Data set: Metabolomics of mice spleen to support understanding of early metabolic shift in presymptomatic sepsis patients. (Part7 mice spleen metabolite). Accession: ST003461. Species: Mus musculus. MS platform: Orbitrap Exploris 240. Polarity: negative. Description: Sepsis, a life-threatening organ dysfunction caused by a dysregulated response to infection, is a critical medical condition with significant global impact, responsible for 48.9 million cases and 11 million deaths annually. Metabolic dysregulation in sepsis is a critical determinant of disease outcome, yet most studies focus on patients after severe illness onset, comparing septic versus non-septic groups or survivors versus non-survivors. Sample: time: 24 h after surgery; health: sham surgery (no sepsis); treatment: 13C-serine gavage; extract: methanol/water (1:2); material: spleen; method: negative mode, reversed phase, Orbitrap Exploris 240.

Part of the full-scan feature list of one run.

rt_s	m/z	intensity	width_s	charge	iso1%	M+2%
504	245.887	8.2e4	47	-	-	-
504	226.900	8.2e4	51	-	-	-
504	440.886	8.1e4	70	-	-	-
504	226.966	7.9e4	81	-	-	-
504	343.260	2.8e5	3	-	-	-
504	316.948	1.0e5	92	-	-	-
505	173.909	7.4e4	59	-	-	-
506	226.892	1.8e5	52	-	-	-
506	328.213	1.8e5	3	-	-	-
506	286.051	1.1e5	3	-	-	-
506	293.885	1.1e5	51	-	-	-
506	180.906	8.4e4	49	-	-	-
506	158.908	2.1e5	58	-	-	-
506	443.831	1.2e5	74	-	-	-
507	191.860	6.9e4	51	-	-	-
507	151.884	6.4e4	50	-	-	-
508	240.872	1.4e5	40	-	-	-
508	247.902	9.0e4	41	-	-	-
508	239.067	3.5e5	4	-	-	-
508	150.877	1.5e5	41	-	-	-
508	670.780	7.5e4	53	-	-	-
508	299.234	7.1e4	3	-	-	-
508	439.888	6.0e4	41	-	-	-
510	148.879	3.8e5	52	-	-	-
510	223.900	1.1e5	6	-	-	-
510	387.287	6.3e4	3	-	-	-
510	238.875	3.3e5	50	-	-	-
510	209.834	1.0e5	43	-	-	-
511	224.896	5.1e5	51	-	-	-
511	234.924	4.8e5	61	-	-	-
511	201.889	3.9e5	63	-	-	-
511	207.837	3.0e5	49	-	-	-
511	279.906	2.1e5	51	-	-	-
511	333.135	2.0e5	3	-	-	-
511	228.846	1.6e5	40	-	-	-
511	214.867	1.4e5	40	-	-	-
511	186.904	1.4e5	26	-	-	-
511	238.937	1.3e5	57	-	-	-
511	350.125	1.2e5	4	-	-	-
511	223.901	1.1e5	6	-	-	-
511	401.123	1.0e5	3	-	-	-
511	183.856	7.4e4	10	-	-	-
511	241.914	7.1e4	21	-	-	-
512	213.915	4.1e5	64	-	-	-
512	205.840	3.0e5	41	-	-	-
512	142.914	2.7e5	41	-	-	-
512	119.908	2.5e5	34	-	-	-
512	157.899	2.2e5	51	-	-	-
512	163.897	1.1e5	47	-	-	-
512	134.895	1.1e5	9	-	-	-
512	212.911	9.2e4	30	-	-	-
512	242.888	8.4e4	49	-	-	-
512	121.905	7.1e4	23	-	-	-
512	136.902	6.3e4	26	-	-	-
512	169.925	2.2e5	66	-	-	-
512	123.902	2.1e5	66	-	-	-
512	91.912	1.4e5	57	-	-	-
514	192.993	3.8e5	61	-	-	-
514	349.836	1.5e5	66	-	-	-
514	365.140	1.5e5	8	-	-	-
514	161.850	1.2e5	40	-	-	-
514	129.867	1.6e5	51	-	-	-
514	102.934	8.4e4	26	-	-	-
514	433.128	8.2e4	5	-	-	-
515	382.131	6.8e4	5	-	-	-
516	248.904	3.2e5	61	-	-	-
516	216.864	7.8e4	41	-	-	-
516	498.785	6.0e4	28	-	-	-
517	233.155	6.9e4	4	-	-	-
518	724.703	6.5e4	28	-	-	-
518	388.874	1.4e5	66	-	-	-
518	159.897	1.3e5	51	-	-	-
518	233.861	8.6e4	51	-	-	-
518	125.899	7.8e4	62	-	-	-
519	243.890	1.9e5	65	-	-	-
519	219.951	9.6e4	21	-	-	-
519	229.874	9.2e4	78	-	-	-
519	281.903	7.3e4	42	-	-	-
519	228.908	6.7e4	28	-	-	-
520	534.805	1.5e5	65	-	-	-
520	219.863	1.6e5	49	-	-	-
520	209.923	7.3e4	45	-	-	-
521	313.239	2.4e5	3	-	-	-
522	289.934	2.2e5	63	-	-	-
522	252.916	1.7e5	59	-	-	-
522	163.847	1.4e5	41	-	-	-
522	230.843	1.2e5	40	-	-	-
522	448.132	1.1e5	3	-	-	-
522	458.161	1.0e5	3	-	-	-
522	122.894	9.8e4	48	-	-	-
522	200.859	9.8e4	4	-	-	-
522	302.912	6.1e4	41	-	-	-
522	133.907	1.5e5	57	-	-	-
522	303.913	1.4e5	59	-	-	-
522	114.918	1.1e5	57	-	-	-
523	223.901	1.0e5	12	-	-	-
523	620.763	1.0e5	78	-	-	-
524	203.886	2.5e5	57	-	-	-
524	618.764	1.8e5	81	-	-	-
524	187.861	8.9e4	5	-	-	-
524	174.908	6.5e4	51	-	-	-
525	195.874	8.2e4	6	-	-	-
525	589.762	6.1e4	76	-	-	-
526	143.935	1.7e5	67	-	-	-
526	146.931	6.3e4	69	-	-	-
528	559.176	2.3e5	5	-	-	-
528	615.269	2.0e5	5	1	30	-
528	203.082	1.3e5	5	-	-	-
528	390.906	1.1e5	9	1	26	-
528	677.238	1.1e5	5	-	-	-
528	544.204	6.7e4	5	-	-	-
528	614.187	6.3e4	5	-	-	-
528	615.194	6.3e4	4	-	-	-
528	536.171	5.6e5	5	1	44	54
528	540.234	4.6e5	3	1	43	-
528	552.234	4.3e5	3	1	30	33
528	912.507	4.2e5	3	1	65	48
528	657.161	3.8e5	4	1	32	35
528	541.264	2.8e5	4	1	22	53
528	693.211	2.7e5	5	1	39	40
528	624.216	2.1e5	5	-	-	-
528	403.953	2.1e5	6	1	24	-
528	703.166	1.8e5	3	1	32	29
528	609.251	1.7e5	5	-	-	-
528	560.181	1.7e5	3	-	-	-
528	494.228	1.7e5	3	-	-	-
528	501.202	1.6e5	3	-	-	-
528	565.239	1.6e5	5	1	36	-
528	265.148	1.5e5	5	-	-	-
528	913.586	1.4e5	3	1	53	-
528	647.206	1.4e5	4	-	-	-
528	496.284	1.2e5	3	-	-	-
528	549.200	1.1e5	5	-	-	-
528	692.204	1.1e5	5	-	-	-
528	110.976	1.1e5	5	-	-	-
528	793.136	1.1e5	5	-	-	-
528	544.260	9.8e4	3	-	-	-
528	572.147	9.5e4	3	-	-	-
528	553.211	9.3e4	4	-	-	-
528	495.267	7.8e4	3	-	-	-
528	569.306	7.7e4	3	-	-	-
528	611.155	7.6e4	4	-	-	-
528	313.165	7.5e4	5	-	-	-
528	935.512	7.4e4	3	-	-	-
529	625.223	5.1e5	5	1	29	27
529	470.288	4.4e5	3	1	33	-
529	421.227	3.1e5	5	1	22	-
529	579.218	2.9e5	4	1	34	-
529	559.237	2.8e5	5	1	29	34
529	923.543	2.6e5	3	1	50	37
529	410.299	2.0e5	3	-	-	-
529	527.276	2.0e5	5	1	23	-
529	725.149	1.8e5	5	1	60	24
529	456.304	1.4e5	4	-	-	-
529	255.929	1.4e5	7	-	-	-
529	598.240	1.4e5	3	1	30	-
529	715.200	1.3e5	4	1	57	-
529	469.264	1.2e5	4	-	-	-
529	574.145	1.1e5	3	-	-	-
529	761.198	9.9e4	5	-	-	-
529	300.920	9.1e4	7	-	-	-
529	687.193	7.4e4	3	-	-	-
529	647.132	7.4e4	3	-	-	-
529	293.179	6.6e4	3	-	-	-
529	326.188	6.6e4	4	-	-	-
529	555.196	6.5e4	3	-	-	-
529	132.868	3.3e5	19	-	-	-
529	312.172	2.7e5	6	-	-	-
529	620.223	1.3e5	4	-	-	-
529	561.174	1.0e5	4	1	46	-
529	683.255	9.0e4	4	-	-	-
529	229.937	8.9e4	9	-	-	-
529	455.187	6.7e4	4	-	-	-
529	573.218	6.3e4	5	-	-	-
530	548.195	3.2e5	5	-	-	-
530	569.206	1.8e5	5	1	50	-
530	393.250	1.0e5	3	-	-	-
530	542.246	7.6e4	5	-	-	-
531	436.132	1.8e5	3	-	-	-
531	446.161	1.5e5	3	-	-	-
531	367.907	9.2e4	17	-	-	-
531	300.067	6.2e4	3	-	-	-
532	223.901	9.3e4	6	-	-	-
532	394.152	8.4e4	4	-	-	-
532	377.162	1.0e5	3	-	-	-
536	544.998	1.3e5	3	-	-	-
536	530.025	8.4e4	3	-	-	-
536	511.963	8.4e4	3	-	-	-
536	102.933	6.6e4	13	-	-	-
536	600.007	6.2e4	3	-	-	-
537	219.951	1.0e5	10	-	-	-
537	525.087	9.1e4	7	-	-	-
538	379.156	3.1e5	5	1	20	-
538	447.144	1.1e5	6	-	-	-
538	593.075	6.8e4	6	-	-	-
539	396.146	1.1e5	7	-	-	-
539	223.901	1.0e5	7	-	-	-
539	457.099	1.0e5	6	-	-	-
539	661.062	6.8e4	5	-	-	-
541	223.902	9.7e4	5	-	-	-
541	219.951	9.6e4	13	-	-	-
543	408.101	2.0e5	4	-	-	-
543	418.130	1.5e5	3	-	-	-
543	398.072	1.3e5	4	-	-	-
543	410.097	8.1e4	3	-	-	-
543	400.069	7.0e4	4	-	-	-
543	492.167	6.6e4	4	-	-	-
545	393.250	4.0e5	5	1	20	-
545	495.116	2.7e5	4	1	29	37
545	459.139	2.3e5	4	1	26	-
545	482.138	1.3e5	5	-	-	-
545	550.125	7.5e4	3	-	-	-
545	510.083	7.3e4	3	-	-	-
545	508.134	6.8e4	3	-	-	-
545	738.022	6.0e4	3	-	-	-
545	472.109	5.1e5	4	1	23	61
545	514.148	1.8e5	4	1	24	-
545	383.221	6.7e4	4	-	-	-
547	185.845	1.2e5	59	-	-	-
548	532.220	9.7e4	4	-	-	-
549	443.332	1.5e5	4	-	-	-
549	542.249	9.0e4	3	-	-	-
551	506.205	1.1e5	4	-	-	-
551	489.214	2.2e5	4	1	24	-
551	102.934	8.6e4	13	-	-	-
551	557.202	8.4e4	4	-	-	-
553	223.902	1.3e5	18	-	-	-
553	219.951	1.0e5	22	-	-	-
555	510.133	8.6e4	7	-	-	-
556	408.101	4.0e5	4	1	19	35
556	421.078	2.0e5	4	-	-	-
556	709.991	1.9e5	3	1	21	22
556	418.130	1.2e5	3	-	-	-
556	373.204	1.1e5	3	-	-	-
556	431.107	1.0e5	3	-	-	-
556	699.962	9.2e4	3	-	-	-
556	402.066	7.6e4	3	-	-	-
556	434.049	7.5e4	4	-	-	-
556	520.162	6.9e4	5	-	-	-
556	564.060	6.2e4	3	-	-	-
556	480.103	1.1e5	5	-	-	-
556	470.074	6.6e4	5	-	-	-
557	102.934	6.9e4	5	-	-	-
557	619.290	6.6e4	4	-	-	-
558	250.145	6.7e4	3	-	-	-
559	371.292	6.7e4	4	-	-	-
561	485.279	3.9e5	4	1	25	-
565	529.306	3.1e5	4	1	30	-
566	223.901	1.1e5	7	-	-	-
566	361.167	7.7e4	4	-	-	-
566	378.157	6.8e4	4	-	-	-
566	461.159	1.1e5	8	-	-	-
566	410.162	8.3e4	7	-	-	-
566	492.195	8.0e4	9	-	-	-
566	675.078	7.1e4	7	-	-	-
566	529.147	6.1e4	7	-	-	-
567	393.172	3.0e5	6	1	19	-
567	471.115	1.2e5	6	-	-	-
567	539.102	9.5e4	7	-	-	-
567	607.090	6.8e4	5	-	-	-
568	482.166	7.0e4	12	-	-	-
570	573.332	2.2e5	4	1	28	-
572	200.859	1.4e5	3	-	-	-
572	312.837	7.0e4	8	-	-	-
572	133.907	1.8e5	218	-	-	-
572	219.951	1.0e5	15	-	-	-
573	223.902	1.5e5	7	-	-	-
573	617.358	1.4e5	4	-	-	-
575	666.060	6.3e4	9	-	-	-
576	661.385	8.5e4	3	-	-	-
579	223.902	1.4e5	5	-	-	-
582	462.878	1.0e5	24	-	-	-
586	223.901	1.1e5	7	-	-	-
590	175.962	6.5e4	23	-	-	-
591	223.901	1.2e5	6	-	-	-
595	223.901	1.1e5	12	-	-	-
599	606.039	4.4e5	4	1	47	28
599	596.010	2.0e5	4	1	43	65
601	588.331	3.4e5	5	1	35	-
602	564.331	8.4e4	4	-	-	-
603	219.951	1.4e5	9	-	-	-
603	407.187	1.2e5	7	-	-	-
603	390.098	7.2e4	3	-	-	-
603	328.099	3.4e5	5	1	18	-
603	341.076	1.1e5	4	-	-	-
603	380.069	6.1e4	3	-	-	-
607	223.901	1.3e5	8	-	-	-
615	223.901	1.2e5	9	-	-	-
616	381.232	4.3e5	5	1	21	-
617	102.934	8.7e4	48	-	-	-
620	219.951	1.4e5	39	-	-	-
620	212.921	6.5e4	76	-	-	-
622	200.859	1.4e5	6	-	-	-
628	425.258	2.4e5	5	1	25	-
628	223.901	1.4e5	16	-	-	-
636	469.285	1.6e5	5	1	25	-
638	223.901	1.2e5	18	-	-	-
643	513.311	1.0e5	5	1	26	-
644	102.934	8.0e4	24	-	-	-
648	219.951	1.1e5	9	-	-	-
648	462.878	7.5e4	23	-	-	-
648	321.211	6.1e4	5	-	-	-
651	557.337	6.3e4	5	-	-	-
651	102.934	8.7e4	16	-	-	-
653	219.951	1.0e5	5	-	-	-
653	223.901	1.1e5	5	-	-	-
658	223.902	1.2e5	5	-	-	-
661	241.914	8.1e4	12	-	-	-
663	219.951	1.2e5	11	-	-	-
667	219.950	1.0e5	3	-	-	-
668	102.934	9.2e4	21	-	-	-
668	223.902	1.5e5	20	-	-	-
675	123.902	2.5e5	203	-	-	-
678	219.951	1.2e5	25	-	-	-
684	205.014	6.5e4	201	-	-	-
691	241.914	1.1e5	3	-	-	-
691	175.962	6.4e4	14	-	-	-
691	142.929	6.3e4	24	-	-	-
694	462.878	6.4e4	9	-	-	-
695	219.951	1.1e5	3	-	-	-
697	219.951	1.0e5	4	-	-	-
701	223.901	1.4e5	48	-	-	-
701	312.837	1.1e5	3	-	-	-
703	102.934	7.5e4	20	-	-	-
705	670.029	7.4e4	6	1	59	70
705	680.058	1.1e5	5	1	60	44
711	219.951	1.3e5	15	-	-	-
712	102.934	8.0e4	18	-	-	-
714	219.951	1.1e5	4	-	-	-
715	462.878	7.3e4	11	-	-	-
719	219.951	1.1e5	5	-	-	-
722	219.951	1.2e5	18	-	-	-
722	356.130	8.7e4	5	-	-	-
726	212.921	6.5e4	33	-	-	-
730	223.901	1.2e5	8	-	-	-
732	223.901	1.4e5	8	-	-	-
737	223.902	1.4e5	25	-	-	-
739	462.878	7.3e4	19	-	-	-
743	464.164	9.7e4	7	-	-	-
745	454.135	6.9e4	9	-	-	-
745	474.192	8.9e4	9	-	-	-
749	102.934	8.1e4	16	-	-	-
751	102.934	8.2e4	3	-	-	-
754	219.951	1.2e5	18	-	-	-
761	101.941	4.2e5	310	-	-	-
761	200.859	1.4e5	3	-	-	-
765	223.902	1.7e5	9	-	-	-
765	219.951	1.3e5	35	-	-	-
770	223.902	1.2e5	17	-	-	-
776	462.878	1.0e5	28	-	-	-
780	766.054	1.1e5	7	1	33	44
780	756.024	6.4e4	5	-	-	-
780	487.170	1.1e5	7	-	-	-
780	429.267	6.7e4	7	-	-	-
781	454.135	5.5e5	6	1	23	64
781	464.164	4.4e5	7	1	24	32
781	474.193	1.9e5	7	-	-	-
781	477.141	1.8e5	7	1	25	43
782	536.166	8.5e4	7	1	42	-
782	526.137	7.2e4	7	-	-	-
787	223.902	1.3e5	3	-	-	-
790	223.902	1.4e5	5	-	-	-
791	462.878	7.5e4	23	-	-	-
792	200.859	1.8e5	3	-	-	-
792	175.962	6.0e4	14	-	-	-
794	219.951	1.1e5	9	-	-	-
799	219.951	1.2e5	5	-	-	-
801	219.951	1.1e5	5	-	-	-
812	219.951	1.2e5	12	-	-	-
816	175.962	6.4e4	9	-	-	-
820	219.951	1.2e5	7	-	-	-
822	223.902	1.4e5	30	-	-	-
825	223.901	1.3e5	6	-	-	-
825	219.951	1.2e5	11	-	-	-
832	223.901	1.3e5	11	-	-	-
833	219.951	1.4e5	9	-	-	-
842	219.951	1.5e5	7	-	-	-
846	212.921	6.3e4	29	-	-	-
848	462.878	6.8e4	26	-	-	-
848	219.951	1.2e5	7	-	-	-
851	133.907	1.8e5	113	-	-	-
852	223.902	1.4e5	17	-	-	-
852	219.951	1.4e5	7	-	-	-
857	610.810	6.1e4	89	-	-	-
858	219.951	1.1e5	4	-	-	-
859	223.902	1.3e5	14	-	-	-
863	473.191	8.2e4	11	-	-	-
864	712.459	6.1e4	11	-	-	-
865	454.135	1.6e5	13	-	-	-
865	470.198	9.0e4	9	1	41	-
865	474.193	3.4e5	13	1	26	-
865	464.164	2.2e5	13	-	-	-
865	460.213	1.7e5	13	1	27	-
865	450.184	1.2e5	14	1	35	41
865	466.161	8.9e4	13	-	-	-
865	444.106	7.7e4	12	-	-	-
865	633.167	6.0e4	13	-	-	-
866	425.170	2.6e5	12	1	30	-
866	383.190	2.5e5	9	1	29	-
866	402.164	1.8e5	11	1	31	32
866	456.132	1.0e5	13	-	-	-
866	446.103	8.4e4	13	-	-	-
866	410.198	7.5e4	7	-	-	-
867	440.156	6.2e4	13	-	-	-
869	487.170	8.2e4	10	-	-	-
877	304.915	6.7e4	7	-	-	-
879	462.878	8.5e4	22	-	-	-
880	219.951	1.2e5	27	-	-	-
892	219.951	1.2e5	7	-	-	-
